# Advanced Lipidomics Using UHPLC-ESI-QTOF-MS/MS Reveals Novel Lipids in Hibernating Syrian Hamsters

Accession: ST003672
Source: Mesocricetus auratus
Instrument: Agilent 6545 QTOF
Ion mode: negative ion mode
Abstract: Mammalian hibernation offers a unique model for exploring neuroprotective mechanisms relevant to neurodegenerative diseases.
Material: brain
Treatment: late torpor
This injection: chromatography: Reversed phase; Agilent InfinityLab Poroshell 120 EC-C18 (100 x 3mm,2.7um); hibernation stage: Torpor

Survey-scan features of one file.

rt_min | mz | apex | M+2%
14.00 | 446.965 | 9.4e2 | -
14.00 | 157.086 | 7.9e2 | -
14.01 | 591.021 | 8.5e2 | -
14.01 | 852.801 | 7.4e2 | -
14.03 | 820.775 | 1.1e3 | -
14.03 | 319.015 | 1.0e3 | -
14.03 | 239.127 | 6.9e2 | -
14.04 | 828.979 | 7.4e2 | -
14.04 | 313.237 | 7.3e2 | -
14.06 | 890.700 | 7.3e2 | -
14.06 | 199.132 | 6.7e2 | -
14.07 | 634.019 | 6.6e2 | -
14.08 | 935.877 | 8.4e2 | -
14.09 | 933.860 | 1.5e3 | -
14.09 | 906.850 | 9.4e2 | -
14.09 | 785.012 | 6.6e2 | -
14.10 | 255.196 | 8.0e2 | -
14.10 | 858.945 | 6.9e2 | -
14.11 | 934.871 | 1.4e3 | -
14.11 | 950.875 | 8.7e2 | -
14.11 | 110.975 | 6.8e2 | -
14.11 | 298.245 | 6.7e2 | -
14.12 | 355.284 | 8.7e2 | -
14.12 | 733.985 | 6.7e2 | -
14.14 | 181.009 | 7.5e2 | -
14.14 | 257.238 | 2.9e3 | -
14.14 | 936.998 | 7.1e2 | -
14.14 | 137.024 | 7.0e2 | -
14.14 | 951.878 | 6.7e2 | -
14.16 | 313.166 | 1.1e3 | -
14.16 | 199.096 | 8.2e2 | -
14.16 | 242.220 | 6.6e2 | -
14.17 | 595.540 | 8.0e2 | -
14.17 | 364.976 | 7.7e2 | -
14.18 | 446.968 | 8.0e2 | -
14.18 | 173.080 | 6.9e2 | -
14.18 | 498.993 | 6.9e2 | -
14.19 | 773.009 | 9.4e2 | -
14.19 | 622.983 | 9.0e2 | -
14.19 | 113.022 | 1.7e3 | -
14.19 | 918.849 | 1.6e3 | -
14.19 | 299.257 | 1.3e3 | -
14.20 | 822.791 | 2.5e3 | 17
14.20 | 677.025 | 7.0e2 | -
14.20 | 458.977 | 6.8e2 | -
14.21 | 731.007 | 7.2e2 | -
14.21 | 825.765 | 6.9e2 | -
14.21 | 129.091 | 6.6e2 | -
14.22 | 305.056 | 8.4e2 | -
14.22 | 820.908 | 7.8e2 | -
14.22 | 139.004 | 7.4e2 | -
14.23 | 510.350 | 7.3e2 | -
14.23 | 788.970 | 6.8e2 | -
14.24 | 242.965 | 7.5e2 | -
14.25 | 241.179 | 8.3e2 | -
14.25 | 540.980 | 8.2e2 | -
14.26 | 221.153 | 8.2e2 | -
14.26 | 563.026 | 6.6e2 | -
14.27 | 185.080 | 1.1e3 | -
14.27 | 567.004 | 7.4e2 | -
14.27 | 483.307 | 7.0e2 | -
14.28 | 446.961 | 7.0e2 | -
14.30 | 213.037 | 6.5e2 | -
14.31 | 872.948 | 8.2e2 | -
14.33 | 340.202 | 3.8e3 | -
14.33 | 213.149 | 7.7e2 | -
14.34 | 403.263 | 1.7e3 | -
14.34 | 858.949 | 7.5e2 | -
14.34 | 704.986 | 7.2e2 | -
14.34 | 789.627 | 1.0e3 | -
14.34 | 225.993 | 6.6e2 | -
14.35 | 910.992 | 7.1e2 | -
14.36 | 920.864 | 1.2e3 | -
14.36 | 948.895 | 1.1e3 | -
14.36 | 965.998 | 9.5e2 | -
14.36 | 648.996 | 6.7e2 | -
14.37 | 279.231 | 1.8e3 | -
14.37 | 353.202 | 1.2e3 | -
14.37 | 446.968 | 7.9e2 | -
14.38 | 509.020 | 1.6e3 | -
14.38 | 804.936 | 8.2e2 | -
14.38 | 801.007 | 7.2e2 | -
14.39 | 964.890 | 1.0e3 | -
14.39 | 591.607 | 7.5e2 | -
14.39 | 181.991 | 7.2e2 | -
14.40 | 180.015 | 6.9e2 | -
14.41 | 482.297 | 1.0e3 | -
14.41 | 305.055 | 8.8e2 | -
14.42 | 312.171 | 3.3e3 | -
14.44 | 317.019 | 9.9e2 | -
14.44 | 591.022 | 7.6e2 | -
14.45 | 421.202 | 1.5e3 | -
14.45 | 461.335 | 9.2e2 | -
14.47 | 778.605 | 6.8e2 | -
14.49 | 813.007 | 1.6e3 | -
14.49 | 194.081 | 7.9e2 | -
14.49 | 508.997 | 7.3e2 | -
14.50 | 786.991 | 7.6e2 | -
14.50 | 388.997 | 7.5e2 | -
14.51 | 382.376 | 8.6e2 | -
